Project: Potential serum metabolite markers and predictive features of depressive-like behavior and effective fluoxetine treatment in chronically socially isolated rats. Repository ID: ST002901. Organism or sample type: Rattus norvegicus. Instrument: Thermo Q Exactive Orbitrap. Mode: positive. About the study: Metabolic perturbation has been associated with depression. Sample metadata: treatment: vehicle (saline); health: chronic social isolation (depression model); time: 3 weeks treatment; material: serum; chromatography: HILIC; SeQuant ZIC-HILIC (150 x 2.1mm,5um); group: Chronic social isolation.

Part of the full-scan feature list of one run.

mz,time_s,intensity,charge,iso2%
299.1819,697,9.8e4,-,-
250.1771,697,9.8e4,-,-
390.9566,697,9.4e4,-,-
514.9204,697,9.3e4,-,-
284.3303,697,8.9e4,-,-
141.7202,697,8.5e4,-,-
860.8494,697,8.3e4,-,-
818.8571,697,7.9e4,-,-
637.8831,697,7.2e4,-,-
90.9735,700,7.0e5,-,-
64.0182,700,4.8e5,-,-
64.0189,700,3.4e5,-,-
110.0198,700,3.3e5,-,-
64.0216,700,2.3e5,-,-
518.3205,700,1.9e5,1,-
372.8809,700,1.8e5,-,-
209.9456,700,1.6e5,-,-
744.3654,700,1.5e5,-,-
309.9573,700,1.4e5,-,-
162.0499,700,1.3e5,-,-
576.8423,700,1.2e5,-,-
440.8686,700,1.2e5,-,-
526.9317,700,1.2e5,-,-
662.9035,700,1.1e5,-,-
83.0214,700,9.7e4,-,-
566.3210,700,5.3e4,-,-
621.9291,703,1.5e6,-,-
689.9163,703,1.1e6,-,-
162.0246,703,1.1e6,-,-
757.9037,703,8.8e5,-,-
825.8918,703,8.6e5,-,-
260.0111,703,8.0e5,-,-
140.0428,703,7.0e5,-,-
730.8914,703,1.4e5,-,-
176.0655,703,1.2e5,-,-
273.1666,703,9.0e4,-,-
231.1699,707,3.8e5,-,-
217.1042,707,3.7e5,-,-
365.1050,707,1.8e5,-,-
265.1110,707,6.2e4,-,-
885.9405,710,1.1e6,2,-
896.9309,710,5.8e5,2,-
166.0860,710,2.6e5,-,-
216.9222,710,1.7e5,-,-
433.0920,710,7.2e4,-,-
874.9498,713,1.3e6,2,-
863.9587,713,9.9e5,2,-
852.9678,713,7.9e5,2,-
124.0999,713,1.2e5,-,-
158.0809,713,9.0e4,-,-
252.0771,716,1.4e6,-,-
274.0590,716,4.5e5,-,-
186.1056,716,3.3e5,-,-
191.1022,716,2.2e5,-,-
213.0841,716,1.5e5,-,-
239.0134,716,1.2e5,-,-
200.2370,716,7.5e4,-,-
241.0290,716,6.2e4,-,-
130.0647,716,5.3e4,-,-
107.9667,716,4.5e4,-,-
255.9773,720,1.1e6,-,-
151.0475,720,9.4e5,-,-
101.0708,720,8.8e5,-,-
148.0732,720,7.1e5,-,-
170.0613,720,6.5e5,-,-
152.0315,720,4.1e5,-,-
568.1829,720,8.5e4,-,-
130.0614,720,7.2e4,-,-
107.0602,720,7.1e4,-,-
67.0291,720,6.2e4,-,-
210.0167,723,1.1e6,-,-
117.0656,723,6.3e5,-,-
79.0429,723,5.8e5,-,-
102.0548,723,4.3e5,-,-
242.0750,723,2.7e5,-,-
150.0581,723,1.6e5,-,-
207.0137,723,1.5e5,-,-
268.9823,723,1.4e5,-,-
227.0836,723,7.1e4,-,-
234.0764,723,6.5e4,-,-
188.0349,726,1.5e6,-,-
240.0781,726,7.4e5,-,-
149.0264,726,4.6e5,-,-
72.0807,726,4.6e5,-,-
126.0218,726,8.7e4,-,-
254.0935,726,6.2e4,-,-
810.5980,726,5.9e4,-,-
126.0660,726,5.4e4,-,-
92.1101,726,3.3e4,-,-
110.0269,726,3.3e4,-,-
144.0806,726,3.2e4,-,-
74.0964,729,1.3e6,-,-
60.0558,729,5.5e5,-,-
141.1132,729,5.4e5,1,-
218.0007,729,1.8e5,-,-
285.9879,729,1.4e5,-,-
544.3387,729,1.1e5,1,-
318.0639,729,9.9e4,-,-
240.1055,729,9.1e4,-,-
238.1114,729,6.8e4,-,-
238.1090,729,5.7e4,-,-
282.1175,729,4.3e4,-,-
115.0694,729,4.2e4,-,-
380.2548,729,3.7e4,-,-
188.0914,729,3.6e4,-,-
228.2683,729,3.3e4,-,-
122.0711,729,3.3e4,-,-
133.0316,729,3.2e4,-,-
240.1006,729,3.1e4,-,-
154.0860,729,2.5e4,-,-
171.1126,729,2.3e4,-,-
132.0765,733,7.4e5,-,-
87.0551,733,7.3e5,-,-
173.0918,733,6.3e5,-,-
229.1179,733,5.1e5,1,-
116.0340,733,4.5e5,-,-
83.0576,733,4.3e5,-,-
173.0781,733,3.6e5,1,-
496.3387,733,3.2e5,1,-
144.1017,733,2.9e5,-,-
203.1023,733,2.8e5,-,-
127.0863,733,2.3e5,-,-
119.0895,733,2.1e5,-,-
74.0236,733,2.1e5,-,-
165.0877,733,2.0e5,-,-
520.3390,733,1.3e5,1,-
124.0886,733,1.2e5,-,-
758.5673,733,1.1e5,-,-
134.0577,733,1.1e5,-,-
118.0796,733,1.0e5,-,-
157.0605,733,9.7e4,-,-
176.1027,733,9.7e4,-,-
138.0546,733,9.2e4,-,-
546.3517,733,9.2e4,-,-
195.0569,733,7.6e4,-,-
200.9954,733,7.4e4,-,-
566.3203,733,6.4e4,-,-
157.0970,733,6.4e4,-,-
83.0401,733,6.2e4,-,-
342.3358,733,5.8e4,-,-
228.0063,733,5.6e4,-,-
525.3728,733,4.3e4,-,-
274.0895,733,3.2e4,-,-
238.1149,733,2.9e4,-,-
156.0766,733,2.4e4,-,-
144.9819,736,1.1e6,-,-
61.0398,736,8.5e5,-,-
150.0758,736,5.4e5,-,-
90.0912,736,5.2e5,-,-
120.0806,736,2.3e5,-,-
234.0967,736,8.5e4,-,-
336.1909,736,8.3e4,-,-
252.1072,736,7.4e4,-,-
782.5670,736,6.7e4,1,-
92.0463,736,6.1e4,-,-
522.3545,736,5.6e4,-,-
156.0418,736,4.7e4,-,-
222.0855,736,4.0e4,-,-
230.2111,736,3.7e4,-,-
129.1044,736,3.5e4,-,-
146.1173,736,3.1e4,-,-
86.0234,736,2.5e4,-,-
88.0756,739,6.2e5,-,-
896.4837,739,4.7e5,2,-
139.0550,739,4.4e5,-,-
249.1075,739,1.9e5,-,-
244.1286,739,1.1e5,-,-
135.0479,739,9.7e4,-,-
238.0889,739,7.0e4,-,-
183.0189,739,6.8e4,-,-
188.0703,739,2.0e4,-,-
129.0739,739,1.9e4,-,-
178.0084,742,3.1e5,-,-
235.1436,742,1.5e5,-,-
199.9903,742,1.3e5,-,-
267.9773,742,5.6e4,-,-
192.1016,742,1.9e4,-,-
303.2102,746,1.8e4,-,-
164.0916,749,2.4e5,-,-
309.1286,749,2.0e5,-,-
270.9771,749,6.9e4,-,-
310.1125,749,5.1e4,-,-
294.9383,749,4.2e4,-,-
304.8935,749,3.3e4,-,-
362.9254,749,2.8e4,-,-
291.1181,749,2.8e4,-,-
73.0841,749,2.7e4,-,-
112.0392,749,1.6e4,-,-
113.1072,752,6.5e5,-,-
216.9224,752,2.9e4,-,-
76.0393,756,4.0e5,-,-
402.1256,756,2.6e5,1,-
375.2023,756,6.6e4,-,-
860.4695,756,4.0e4,-,-
310.0557,756,2.4e4,-,-
178.0860,756,2.0e4,-,-
205.0817,759,1.3e6,1,-
144.9820,759,1.0e6,-,-
129.1021,759,6.1e5,1,-
84.0807,759,5.4e5,-,-
141.1133,759,4.9e5,-,-
302.2067,759,1.6e5,-,-
406.1329,759,6.5e4,-,-
155.0806,759,2.7e4,-,-
90.0548,762,1.6e6,-,-
74.0964,762,1.2e6,-,-
220.0665,762,6.9e5,1,-
70.0652,762,5.3e5,1,-
146.0809,762,2.7e5,-,-
142.0497,762,5.8e4,-,-
759.5707,762,5.3e4,1,-
298.0090,762,4.1e4,-,-
71.0127,762,2.5e4,-,-
130.1225,762,2.3e4,-,-
77.0700,762,2.1e4,-,-
75.0570,762,1.7e4,-,-
292.1020,762,1.6e4,-,-
373.1797,766,5.9e5,-,-
214.0585,766,5.5e5,-,-
115.0865,766,3.6e5,-,-
177.1002,766,2.8e5,-,-
114.0549,766,2.7e5,-,-
395.1616,766,2.1e5,-,-
200.1027,766,2.0e5,-,-
177.0868,766,1.5e5,-,-
133.0970,766,1.4e5,-,-
160.0736,766,1.3e5,-,-
141.0657,766,1.3e5,-,-
271.0482,766,1.3e5,-,-
417.1438,766,1.2e5,-,-
181.0586,766,1.0e5,-,-
153.0634,766,1.0e5,-,-
68.0495,766,2.5e4,-,-
105.0739,766,1.8e4,-,-
98.0963,766,1.7e4,-,-
84.0806,769,5.6e5,-,-
236.0401,769,2.9e4,-,-
288.0741,772,1.4e5,-,-
270.0637,772,1.2e5,-,-
286.1390,772,7.2e4,-,-
191.0659,772,6.1e4,-,-
288.1910,772,3.6e4,-,-
64.0159,776,1.4e6,-,-
89.0684,776,3.1e5,-,-
401.1733,776,1.1e5,-,-
83.0725,776,2.5e4,-,-
112.0867,776,2.2e4,-,-
84.0572,779,4.9e5,-,-
83.0578,779,4.8e5,-,-
266.1591,779,1.7e5,-,-
180.0863,779,9.1e4,-,-
191.1539,779,4.6e4,-,-
834.8866,779,3.3e4,2,-
320.1625,779,3.3e4,-,-
163.0863,779,2.0e4,-,-
170.1172,779,1.9e4,-,-
108.0573,779,1.7e4,-,-
121.0646,779,1.6e4,-,-
276.1183,782,1.4e6,-,-
403.2289,782,1.4e6,1,-
114.0660,782,6.2e5,-,-
74.0599,782,4.2e5,1,-
72.0807,782,3.7e5,-,-
238.0446,782,3.7e5,-,-
260.0263,782,2.4e5,-,-
298.1002,782,1.8e5,-,-
124.0887,782,1.3e5,-,-
83.0520,782,8.0e4,-,-
425.2111,782,6.6e4,-,-
320.0819,782,5.8e4,-,-
195.0036,782,4.5e4,-,-
342.0640,782,4.2e4,-,-
268.1019,782,3.7e4,-,-
140.0105,782,3.2e4,-,-
250.0912,782,2.7e4,-,-
230.2475,782,2.5e4,-,-
132.0805,782,1.9e4,-,-
224.0647,782,1.9e4,-,-
134.0810,782,1.8e4,-,-
112.0392,782,1.7e4,-,-
235.0921,786,2.7e5,-,-
347.2069,786,3.8e4,-,-
368.4239,786,3.1e4,-,-
220.0812,786,3.0e4,-,-
226.1644,786,2.1e4,-,-
216.9223,789,3.2e4,-,-
82.9448,789,1.6e4,-,-
121.0394,789,1.6e4,-,-
144.9819,792,1.2e6,1,43
133.0606,792,1.1e5,-,-
180.9894,792,1.0e5,-,-
141.9831,792,6.6e4,-,-
270.9768,792,4.9e4,-,-
335.0728,792,4.5e4,-,-
83.0402,792,4.2e4,-,-
243.0943,792,3.8e4,-,-
195.9931,792,2.7e4,-,-
178.9904,792,2.4e4,-,-
167.9982,792,2.3e4,-,-
83.0753,792,2.0e4,-,-
132.9868,792,1.9e4,-,-
181.0080,792,1.9e4,-,-
60.0558,796,5.3e5,-,-
141.1132,796,4.6e5,-,-
130.1588,796,4.3e5,-,-
82.0480,796,2.8e5,-,-
135.0025,796,1.3e5,-,-
138.1023,796,9.2e4,-,-
250.1770,796,5.5e4,-,-
354.9310,796,4.7e4,-,-
128.9505,796,3.6e4,-,-
103.0864,796,3.3e4,-,-
338.1548,796,3.2e4,-,-
413.2650,796,2.6e4,-,-
171.1125,796,2.3e4,-,-
84.0607,796,2.2e4,-,-
140.1067,796,2.1e4,-,-
388.3409,796,2.0e4,-,-
300.2008,796,1.7e4,-,-
169.0968,799,5.1e5,1,-
152.0703,799,4.3e5,1,-
184.1441,799,2.0e5,-,-
134.0597,799,1.1e5,-,-
151.0863,799,6.0e4,-,-
138.0547,799,5.4e4,-,-
88.0504,799,5.2e4,-,-
124.0755,799,5.0e4,-,-
107.9666,799,4.5e4,-,-
207.0974,799,3.4e4,-,-
241.0287,799,3.3e4,-,-
150.0548,799,3.0e4,-,-
100.0721,799,2.7e4,-,-
243.9410,799,2.2e4,-,-
304.8932,799,1.8e4,-,-
376.3196,799,1.7e4,-,-
255.0638,802,1.3e6,-,-
277.0456,802,1.7e5,-,-
246.0942,802,1.7e5,1,-
224.1123,802,1.3e5,-,-
206.1018,802,6.6e4,-,-
667.2374,802,2.8e4,-,-
92.0367,802,2.0e4,-,-
182.0089,802,1.9e4,-,-
186.1121,802,1.7e4,-,-
105.0422,806,1.1e6,-,-
288.1909,806,1.9e5,1,-
241.0482,806,1.8e5,-,-
243.1444,806,9.0e4,-,-
698.3391,806,8.2e4,2,-
542.8856,806,3.1e4,-,-
147.9834,806,2.4e4,-,-
294.9379,806,1.7e4,-,-
189.0800,806,1.6e4,-,-
128.1431,806,1.6e4,-,-
582.2918,809,2.4e5,2,-
266.1590,809,2.2e5,-,-
238.1543,809,1.9e5,-,-
158.9637,809,1.0e5,-,-
668.3325,809,3.6e4,-,-
134.0809,809,2.1e4,-,-
165.1019,809,1.6e4,-,-
196.0034,816,2.2e4,-,-
172.0964,816,2.1e4,-,-
61.0398,819,1.0e6,-,-
632.8155,819,4.9e5,2,-
309.1283,819,7.5e4,-,-
189.0729,819,3.6e4,-,-
274.2733,819,3.5e4,-,-
784.5787,819,3.2e4,-,-
406.3281,819,2.4e4,-,-
156.0765,819,1.8e4,-,-
273.1664,819,1.8e4,-,-
89.0424,819,1.7e4,-,-
130.1588,823,4.7e5,-,-
260.0522,823,2.8e5,-,-
777.3737,823,1.7e5,2,-
393.2964,823,5.4e4,-,-
786.5979,823,4.6e4,-,-
81.0475,823,4.4e4,-,-
201.9905,823,2.9e4,-,-
238.0818,823,2.3e4,-,-
197.1279,823,1.7e4,-,-
222.1485,823,1.6e4,-,-
182.0921,826,1.0e5,-,-
163.0710,826,7.2e4,-,-
119.0602,826,2.0e4,-,-
138.9950,829,3.8e5,-,-
169.9769,829,7.1e4,-,-
157.0056,829,6.2e4,-,-
183.0096,829,4.6e4,-,-
256.0906,829,2.2e4,-,-
64.0158,832,1.4e6,-,-
84.0806,832,7.2e5,-,-
104.0704,832,3.1e5,-,-
110.0599,832,9.0e4,-,-
416.0655,832,4.4e4,-,-
622.1695,832,4.2e4,-,-
152.9945,832,3.5e4,-,-
200.1276,832,2.5e4,-,-
123.0913,832,2.1e4,-,-
